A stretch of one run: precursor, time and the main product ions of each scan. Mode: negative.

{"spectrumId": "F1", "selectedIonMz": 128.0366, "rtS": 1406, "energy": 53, "peakList": [[89.0969, 0.35], [104.5244, 0.35], [106.1163, 0.33], [128.0367, 1.00]]}

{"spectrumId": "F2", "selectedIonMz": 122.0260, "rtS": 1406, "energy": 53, "peakList": [[63.9531, 0.35], [65.9165, 0.37], [66.0350, 0.53], [82.0753, 0.34], [94.0306, 1.00], [122.0264, 0.89]]}

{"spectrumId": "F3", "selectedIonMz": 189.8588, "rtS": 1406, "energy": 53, "peakList": [[61.9884, 0.95], [67.0445, 0.51], [80.8942, 0.50], [143.8664, 1.00]]}

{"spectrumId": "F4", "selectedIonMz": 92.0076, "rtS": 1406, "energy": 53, "peakList": [[50.0462, 0.80], [50.5116, 0.80], [50.7085, 0.79], [54.1431, 0.84], [67.8244, 1.00]]}

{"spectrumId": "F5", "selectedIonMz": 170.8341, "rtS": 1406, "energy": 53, "peakList": [[58.8801, 0.57], [73.5866, 0.55], [76.8131, 0.66], [126.8823, 1.00], [170.8339, 0.70]]}

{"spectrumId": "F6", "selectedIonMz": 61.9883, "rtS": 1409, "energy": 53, "peakList": [[61.9883, 1.00]]}

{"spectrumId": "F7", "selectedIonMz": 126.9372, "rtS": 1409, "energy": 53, "peakList": [[63.8314, 0.16], [73.8343, 0.16], [82.9466, 1.00], [111.6659, 0.23], [119.9280, 0.23]]}

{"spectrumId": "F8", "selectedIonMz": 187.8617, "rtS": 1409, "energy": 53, "peakList": [[61.9880, 1.00], [63.2092, 0.45], [65.8552, 0.38], [70.7169, 0.42], [141.8690, 0.86]]}

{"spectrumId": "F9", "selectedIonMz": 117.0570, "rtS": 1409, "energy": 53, "peakList": [[62.8915, 0.35], [64.8554, 0.38], [69.2609, 0.35], [70.4849, 0.40], [99.9265, 1.00]]}

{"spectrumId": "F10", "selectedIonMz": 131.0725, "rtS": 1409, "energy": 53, "peakList": [[50.4110, 0.36], [51.0854, 0.36], [85.0665, 1.00], [109.2229, 0.53], [131.0725, 0.62]]}

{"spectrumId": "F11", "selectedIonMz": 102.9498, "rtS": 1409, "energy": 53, "peakList": [[53.9830, 0.30], [57.0344, 0.55], [59.0137, 1.00], [73.0298, 0.54]]}

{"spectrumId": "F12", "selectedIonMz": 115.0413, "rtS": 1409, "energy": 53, "peakList": [[54.3808, 0.71], [66.5447, 0.96], [71.3716, 0.72], [79.7725, 1.00], [79.9135, 0.93], [93.8513, 0.91], [99.6907, 0.94]]}

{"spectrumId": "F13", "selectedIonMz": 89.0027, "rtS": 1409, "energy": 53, "peakList": [[71.0139, 1.00], [87.0093, 0.68]]}

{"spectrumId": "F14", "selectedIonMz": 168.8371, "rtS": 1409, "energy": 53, "peakList": [[56.2059, 0.60], [57.0465, 0.69], [103.5731, 0.85], [168.8374, 1.00]]}

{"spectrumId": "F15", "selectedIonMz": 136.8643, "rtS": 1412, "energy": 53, "peakList": [[51.0555, 0.19], [88.0761, 0.20], [93.0353, 0.95], [136.8638, 1.00]]}

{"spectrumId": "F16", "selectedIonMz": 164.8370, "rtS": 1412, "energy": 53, "peakList": [[57.2558, 0.35], [57.4247, 0.31], [61.2898, 0.34], [62.8360, 0.37], [65.8324, 0.38], [66.0932, 0.35], [78.5768, 0.35], [85.5024, 0.39], [90.8084, 0.35], [107.7777, 0.37], [156.4306, 0.44], [164.8371, 1.00]]}

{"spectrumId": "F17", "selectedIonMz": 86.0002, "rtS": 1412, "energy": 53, "peakList": [[58.0847, 0.77], [76.0417, 0.87], [79.7217, 0.73], [86.0004, 1.00]]}

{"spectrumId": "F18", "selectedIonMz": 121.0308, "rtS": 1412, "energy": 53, "peakList": [[62.4886, 0.12], [67.4940, 0.13], [82.6907, 0.13], [96.2103, 0.13], [121.0308, 1.00]]}

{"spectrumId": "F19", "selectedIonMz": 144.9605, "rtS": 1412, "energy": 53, "peakList": [[50.0114, 0.82], [51.5527, 0.89], [52.4262, 0.75], [65.7438, 0.92], [68.8842, 0.91], [70.1963, 0.76], [81.7429, 1.00]]}

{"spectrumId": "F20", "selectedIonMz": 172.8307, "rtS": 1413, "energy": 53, "peakList": [[54.3185, 0.27], [59.5928, 0.32], [60.6742, 0.26], [90.9815, 0.31], [154.9487, 0.36], [172.8318, 1.00]]}

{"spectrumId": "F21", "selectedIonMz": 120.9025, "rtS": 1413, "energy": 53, "peakList": [[50.2366, 0.95], [79.2379, 0.87], [90.9766, 1.00], [104.8353, 0.94]]}

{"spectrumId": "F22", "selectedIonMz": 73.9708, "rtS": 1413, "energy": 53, "peakList": [[57.8326, 0.84], [69.2246, 1.00]]}

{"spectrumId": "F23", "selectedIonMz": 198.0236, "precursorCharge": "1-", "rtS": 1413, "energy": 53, "peakList": [[51.4184, 0.78], [51.4877, 0.59], [53.4477, 0.66], [61.9883, 0.74], [70.4706, 0.74], [91.9748, 1.00], [98.4885, 0.71], [112.1561, 0.86], [114.5804, 0.83]]}

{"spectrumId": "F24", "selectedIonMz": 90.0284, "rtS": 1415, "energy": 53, "peakList": [[51.7696, 0.03], [53.2111, 0.04], [73.7412, 0.04], [90.0284, 1.00]]}

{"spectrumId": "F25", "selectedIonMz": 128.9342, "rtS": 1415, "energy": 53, "peakList": [[63.9342, 0.31], [81.4833, 0.33], [84.9439, 1.00]]}

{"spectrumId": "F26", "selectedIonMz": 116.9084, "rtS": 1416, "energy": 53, "peakList": [[63.0034, 0.26], [91.9727, 0.35], [99.9268, 1.00]]}

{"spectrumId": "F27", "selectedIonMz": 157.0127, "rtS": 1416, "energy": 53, "peakList": [[50.2784, 0.12], [59.7901, 0.13], [89.0250, 1.00], [92.2914, 0.14], [110.3947, 0.14], [136.5189, 0.16], [142.0665, 0.16]]}

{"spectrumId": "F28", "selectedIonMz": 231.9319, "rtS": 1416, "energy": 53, "peakList": [[51.8016, 0.78], [53.8787, 0.80], [54.4729, 0.73], [88.0016, 0.95], [89.4569, 1.00], [119.0148, 0.85], [119.4708, 0.85], [149.3975, 0.98], [204.3833, 0.98]]}

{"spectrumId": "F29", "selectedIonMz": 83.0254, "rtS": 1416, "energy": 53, "peakList": [[59.0708, 0.47], [59.9867, 0.45], [67.0298, 0.43], [83.0255, 1.00]]}

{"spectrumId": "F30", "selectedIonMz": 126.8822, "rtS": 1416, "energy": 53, "peakList": [[53.8925, 0.14], [53.9077, 0.15], [59.0713, 0.13], [80.0413, 0.12], [82.9465, 1.00], [98.0293, 0.12]]}

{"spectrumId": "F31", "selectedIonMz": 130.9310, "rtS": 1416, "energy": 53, "peakList": [[65.9088, 0.42], [80.8937, 0.52], [85.0664, 1.00]]}

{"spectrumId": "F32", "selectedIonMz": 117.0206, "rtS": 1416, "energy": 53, "peakList": [[56.7932, 0.52], [58.9329, 0.80], [71.0501, 0.65], [87.7782, 0.51], [99.9269, 1.00], [101.6211, 0.70], [110.4907, 0.60]]}

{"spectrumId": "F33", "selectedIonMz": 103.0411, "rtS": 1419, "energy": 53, "peakList": [[57.0344, 0.81], [57.9861, 0.31], [59.0135, 1.00], [73.0296, 0.93], [103.0414, 0.75]]}

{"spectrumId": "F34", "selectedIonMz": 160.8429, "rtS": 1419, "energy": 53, "peakList": [[50.1892, 0.15], [61.3892, 0.16], [61.3922, 0.19], [74.7403, 0.16], [80.6713, 0.14], [85.7486, 0.15], [98.1842, 0.15], [100.9974, 0.17], [160.8431, 1.00]]}

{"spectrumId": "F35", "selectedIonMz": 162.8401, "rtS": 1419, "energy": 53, "peakList": [[50.7342, 0.20], [52.4168, 0.21], [59.4165, 0.20], [60.4895, 0.20], [60.7061, 0.20], [63.7909, 0.20], [72.2812, 0.24], [116.1433, 0.20], [162.8406, 1.00]]}

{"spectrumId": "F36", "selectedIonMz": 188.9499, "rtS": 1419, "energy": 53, "peakList": [[54.9844, 0.61], [61.0527, 0.73], [87.0096, 0.92], [115.0742, 0.73], [144.9605, 1.00], [164.0260, 0.67]]}

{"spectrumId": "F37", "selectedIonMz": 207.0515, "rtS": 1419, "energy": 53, "peakList": [[93.9861, 0.75], [100.9734, 0.91], [136.9467, 1.00], [166.0665, 0.86]]}

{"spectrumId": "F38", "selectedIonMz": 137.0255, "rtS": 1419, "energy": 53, "peakList": [[54.9315, 0.11], [65.0765, 0.14], [89.9742, 0.14], [93.0352, 1.00]]}

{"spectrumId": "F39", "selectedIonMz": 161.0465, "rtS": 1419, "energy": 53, "peakList": [[59.5477, 0.84], [61.6554, 0.78], [75.6208, 0.93], [88.6569, 1.00], [94.5093, 0.81], [99.0080, 0.85], [104.9634, 0.84], [107.7024, 0.79]]}

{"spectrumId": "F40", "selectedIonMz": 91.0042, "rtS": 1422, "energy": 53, "peakList": [[53.1004, 0.74], [53.2353, 0.79], [54.2171, 1.00], [75.6912, 0.94]]}

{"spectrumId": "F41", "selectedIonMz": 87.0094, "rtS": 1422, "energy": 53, "peakList": [[51.5033, 0.19], [56.1464, 0.18], [57.0926, 0.15], [76.7285, 0.19], [82.8609, 0.19], [83.0593, 0.18], [87.0094, 1.00]]}

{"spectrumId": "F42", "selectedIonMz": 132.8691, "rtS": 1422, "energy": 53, "peakList": [[58.9911, 0.10], [66.7569, 0.08], [74.7931, 0.09], [81.4806, 0.10], [100.4520, 0.10], [130.1690, 0.09], [132.8691, 1.00]]}

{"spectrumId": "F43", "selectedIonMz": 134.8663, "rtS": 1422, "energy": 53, "peakList": [[52.9268, 0.07], [61.8956, 0.07], [70.8892, 0.07], [134.8668, 1.00]]}

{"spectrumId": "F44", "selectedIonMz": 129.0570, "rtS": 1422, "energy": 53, "peakList": [[57.9280, 0.35], [76.5128, 0.40], [84.9438, 1.00], [95.9744, 0.32]]}

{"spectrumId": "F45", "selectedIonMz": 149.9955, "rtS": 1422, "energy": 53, "peakList": [[68.0384, 1.00], [73.8054, 0.98], [94.3875, 0.81], [97.3483, 0.90], [111.5534, 1.00], [116.1303, 0.96], [149.9964, 0.88]]}

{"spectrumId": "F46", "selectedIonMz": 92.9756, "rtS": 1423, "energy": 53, "peakList": [[56.5974, 0.88], [73.4995, 0.92], [81.4930, 0.90], [87.8367, 1.00]]}

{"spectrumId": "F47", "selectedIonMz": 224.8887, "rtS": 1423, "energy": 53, "peakList": [[58.7965, 0.58], [66.6421, 0.60], [87.0094, 1.00], [100.7602, 0.74], [215.7660, 0.91]]}

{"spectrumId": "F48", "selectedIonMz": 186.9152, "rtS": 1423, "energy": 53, "peakList": [[56.0071, 0.51], [87.0096, 0.50], [92.0957, 0.51], [93.8724, 0.62], [115.0220, 1.00]]}

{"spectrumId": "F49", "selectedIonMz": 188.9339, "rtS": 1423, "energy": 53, "peakList": [[73.8789, 0.68], [87.0094, 1.00], [109.8996, 0.77], [123.0950, 0.83], [144.9615, 0.86]]}

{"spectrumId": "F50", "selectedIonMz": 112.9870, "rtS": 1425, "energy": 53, "peakList": [[64.9199, 0.06], [68.9958, 1.00], [69.9516, 0.07], [88.9897, 0.09]]}

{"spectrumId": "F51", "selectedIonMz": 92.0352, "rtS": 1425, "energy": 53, "peakList": [[53.6476, 0.06], [58.4351, 0.06], [62.7549, 0.06], [65.4305, 0.05], [80.5201, 0.06], [92.0353, 1.00]]}

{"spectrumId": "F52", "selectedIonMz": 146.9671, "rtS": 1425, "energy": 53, "peakList": [[61.9882, 1.00], [87.9262, 0.10], [89.0251, 0.06], [102.9498, 0.09], [115.9871, 0.05]]}

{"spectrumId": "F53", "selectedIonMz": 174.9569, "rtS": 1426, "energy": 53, "peakList": [[62.9933, 0.13], [90.9721, 0.36], [118.9675, 0.67], [146.9627, 1.00]]}

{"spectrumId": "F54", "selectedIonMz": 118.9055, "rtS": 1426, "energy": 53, "peakList": [[50.8814, 0.80], [61.2412, 0.85], [70.1984, 0.88], [76.7213, 0.91], [82.3206, 1.00]]}

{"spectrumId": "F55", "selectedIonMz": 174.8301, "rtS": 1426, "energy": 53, "peakList": [[80.0597, 0.16], [87.9710, 0.18], [90.9719, 0.41], [91.9740, 0.22], [118.9678, 0.91], [146.9621, 1.00], [148.1874, 0.18], [174.8295, 0.55]]}

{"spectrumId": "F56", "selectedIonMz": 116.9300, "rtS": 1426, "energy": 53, "peakList": [[71.0505, 0.45], [73.0296, 0.65], [89.9736, 0.37], [99.9269, 0.62], [111.1356, 0.39], [116.9296, 1.00]]}

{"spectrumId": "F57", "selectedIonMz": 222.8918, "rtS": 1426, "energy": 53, "peakList": [[50.1808, 0.73], [51.6979, 0.69], [57.1209, 0.74], [57.7102, 0.68], [65.2266, 0.77], [66.8715, 0.84], [67.6552, 0.85], [69.0410, 0.76], [160.5555, 0.90], [182.3505, 1.00]]}

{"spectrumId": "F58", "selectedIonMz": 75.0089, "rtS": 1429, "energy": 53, "peakList": [[55.5087, 0.10], [57.3984, 0.10], [75.0090, 1.00]]}

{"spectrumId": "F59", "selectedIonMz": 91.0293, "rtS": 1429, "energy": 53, "peakList": [[50.5940, 0.27], [52.6250, 0.24], [55.3920, 0.25], [57.1815, 0.35], [65.7852, 0.30], [67.3333, 0.28], [69.2477, 0.27], [76.2444, 0.28], [78.2975, 0.27], [91.0296, 1.00]]}

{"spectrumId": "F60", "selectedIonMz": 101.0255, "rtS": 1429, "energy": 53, "peakList": [[51.9918, 0.79], [53.0428, 0.75], [57.0136, 0.90], [61.0127, 0.89], [63.9894, 0.90], [65.0925, 1.00], [68.0693, 0.89], [74.0809, 0.96], [78.0648, 0.95], [88.8667, 0.94], [93.9362, 1.00], [95.0045, 0.83], [96.8762, 0.99]]}

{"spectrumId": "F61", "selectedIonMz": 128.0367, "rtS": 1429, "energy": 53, "peakList": [[53.1436, 0.27], [60.5153, 0.26], [71.9688, 0.30], [86.3495, 0.32], [102.1202, 0.31], [107.2968, 0.34], [126.2159, 0.32], [128.0368, 1.00]]}

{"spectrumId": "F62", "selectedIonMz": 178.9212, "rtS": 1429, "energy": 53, "peakList": [[222.8539, 0.43], [224.5652, 0.47], [231.0301, 0.44], [345.3257, 0.52], [445.2728, 0.63], [501.2075, 0.51], [528.4719, 0.53], [1099.3567, 0.73], [1515.0331, 0.84], [2056.0005, 1.00], [2369.2673, 0.75]]}

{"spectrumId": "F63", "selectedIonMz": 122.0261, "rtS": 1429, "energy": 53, "peakList": [[54.0766, 0.86], [94.0308, 1.00], [100.9739, 0.94], [122.0263, 1.00]]}

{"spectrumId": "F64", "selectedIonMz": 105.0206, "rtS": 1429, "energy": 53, "peakList": [[50.3099, 0.51], [50.4663, 0.61], [56.5777, 0.67], [56.8614, 0.64], [58.7254, 0.62], [62.2782, 1.00], [66.2128, 0.72], [71.0527, 0.76], [80.5237, 0.65], [99.9393, 0.84]]}

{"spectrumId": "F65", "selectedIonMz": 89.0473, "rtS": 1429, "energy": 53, "peakList": [[71.0139, 1.00], [87.0094, 0.73]]}

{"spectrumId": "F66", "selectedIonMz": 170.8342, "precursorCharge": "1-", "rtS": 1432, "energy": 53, "peakList": [[55.1712, 0.13], [63.8528, 0.13], [72.6313, 0.12], [74.3146, 0.13], [82.3299, 0.14], [87.4686, 0.13], [104.2784, 0.13], [107.6307, 0.15], [110.2875, 0.15], [123.6616, 0.16], [124.9891, 0.14], [125.3206, 0.14], [141.0053, 0.15], [170.8341, 1.00]]}

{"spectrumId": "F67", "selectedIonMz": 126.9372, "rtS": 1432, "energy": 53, "peakList": [[76.9260, 0.26], [82.9465, 1.00], [112.0209, 0.27], [124.0649, 0.30]]}

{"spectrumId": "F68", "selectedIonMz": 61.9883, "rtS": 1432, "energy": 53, "peakList": [[61.9883, 1.00]]}

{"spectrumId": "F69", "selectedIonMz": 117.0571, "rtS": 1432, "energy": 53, "peakList": [[73.0298, 0.33], [99.9268, 1.00], [117.0567, 0.28]]}

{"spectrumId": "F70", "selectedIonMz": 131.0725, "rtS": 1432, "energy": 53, "peakList": [[79.0187, 0.43], [84.0597, 0.44], [85.0668, 0.84], [131.0728, 1.00]]}

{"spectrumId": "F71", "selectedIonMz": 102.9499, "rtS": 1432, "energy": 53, "peakList": [[57.0345, 0.38], [59.0137, 1.00], [73.0298, 0.64], [83.9550, 0.28]]}

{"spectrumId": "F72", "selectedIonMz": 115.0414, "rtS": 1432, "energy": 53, "peakList": [[57.8384, 0.84], [69.8335, 0.82], [69.9033, 1.00], [73.8397, 0.91], [79.7932, 0.81], [79.9700, 0.97], [82.7596, 0.96], [84.5961, 0.84]]}

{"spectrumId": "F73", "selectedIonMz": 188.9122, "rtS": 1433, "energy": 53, "peakList": [[69.9815, 0.33], [87.0094, 1.00], [101.1299, 0.34], [144.9602, 0.54]]}

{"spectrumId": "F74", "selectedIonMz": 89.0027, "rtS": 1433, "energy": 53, "peakList": [[71.0139, 1.00], [87.0093, 0.81]]}

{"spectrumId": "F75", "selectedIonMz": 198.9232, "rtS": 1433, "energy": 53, "peakList": [[50.8475, 0.69], [54.0510, 0.68], [66.8014, 0.77], [70.0054, 0.83], [70.1336, 0.83], [80.3901, 1.00], [82.2228, 0.85], [91.9754, 1.00], [97.6263, 0.93]]}

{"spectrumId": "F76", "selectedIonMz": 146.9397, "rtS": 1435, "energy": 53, "peakList": [[58.0326, 0.05], [61.9882, 1.00], [89.0253, 0.11], [102.9500, 0.18]]}

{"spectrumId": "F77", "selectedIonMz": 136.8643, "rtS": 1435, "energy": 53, "peakList": [[65.0401, 0.23], [93.0354, 1.00], [104.0010, 0.28], [136.8638, 0.73]]}

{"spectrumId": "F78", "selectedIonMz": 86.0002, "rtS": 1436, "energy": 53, "peakList": [[52.2440, 0.33], [60.5684, 0.37], [85.9999, 1.00]]}

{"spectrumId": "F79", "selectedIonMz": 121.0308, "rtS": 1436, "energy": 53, "peakList": [[55.7600, 0.11], [57.1874, 0.12], [58.1665, 0.11], [61.2931, 0.14], [121.0308, 1.00]]}

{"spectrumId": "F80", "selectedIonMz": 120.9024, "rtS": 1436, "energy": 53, "peakList": [[53.7874, 0.77], [67.2792, 0.93], [68.3706, 0.91], [69.5483, 0.90], [111.7536, 1.00], [118.4537, 0.98]]}

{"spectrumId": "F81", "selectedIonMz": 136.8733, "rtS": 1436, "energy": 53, "peakList": [[66.3134, 0.24], [93.0356, 1.00], [111.5680, 0.30]]}

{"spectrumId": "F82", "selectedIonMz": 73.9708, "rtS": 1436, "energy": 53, "peakList": [[50.6469, 0.82], [51.9771, 0.85], [52.0898, 0.93], [59.0862, 0.93], [61.6546, 0.83], [62.5105, 1.00]]}

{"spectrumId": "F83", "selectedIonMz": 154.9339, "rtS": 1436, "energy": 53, "peakList": [[57.8251, 0.71], [60.8430, 0.72], [64.9317, 0.94], [102.5328, 0.95], [128.3459, 1.00]]}

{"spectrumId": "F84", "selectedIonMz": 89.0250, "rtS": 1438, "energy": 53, "peakList": [[71.0139, 0.03], [87.0093, 0.02], [89.0251, 1.00]]}

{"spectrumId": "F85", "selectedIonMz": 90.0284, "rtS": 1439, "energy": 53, "peakList": [[52.7168, 0.04], [56.1530, 0.04], [90.0286, 1.00]]}

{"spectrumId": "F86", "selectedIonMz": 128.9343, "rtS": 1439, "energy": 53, "peakList": [[53.2837, 0.34], [62.0411, 0.36], [77.2887, 0.46], [84.9439, 1.00], [94.3555, 0.48]]}

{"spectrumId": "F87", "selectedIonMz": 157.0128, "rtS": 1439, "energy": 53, "peakList": [[54.3959, 0.13], [78.3461, 0.15], [83.9207, 0.17], [89.0251, 1.00], [108.5555, 0.13]]}

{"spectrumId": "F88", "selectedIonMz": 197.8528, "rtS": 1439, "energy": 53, "peakList": [[56.8976, 0.13], [57.9754, 0.30], [61.9883, 1.00], [63.9625, 0.26], [78.8756, 0.15], [91.9762, 0.21], [109.8677, 0.15], [152.9278, 0.15], [189.8834, 0.18]]}

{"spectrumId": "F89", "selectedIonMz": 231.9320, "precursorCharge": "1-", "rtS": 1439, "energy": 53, "peakList": [[51.4702, 0.77], [57.0521, 0.93], [58.8058, 0.79], [71.7284, 0.92], [84.0751, 0.87], [118.2782, 1.00], [127.8659, 0.99], [139.5156, 0.97]]}

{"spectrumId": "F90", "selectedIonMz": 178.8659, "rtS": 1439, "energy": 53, "peakList": [[282.5735, 0.82], [373.1450, 0.76], [522.9567, 1.00], [801.6030, 0.94]]}

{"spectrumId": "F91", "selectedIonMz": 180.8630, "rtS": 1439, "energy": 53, "peakList": [[61.7420, 0.86], [67.8967, 0.80], [79.3154, 0.74], [102.8074, 0.71], [107.6580, 1.00], [129.8076, 0.94]]}

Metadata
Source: Rattus norvegicus
Acquired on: Thermo Q Exactive Orbitrap
This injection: material: serum; time: 3 weeks treatment; health: chronic social isolation (depression model); treatment: fluoxetine; dose: 15 mg/kg/day; group: Chronic social isolation
Study: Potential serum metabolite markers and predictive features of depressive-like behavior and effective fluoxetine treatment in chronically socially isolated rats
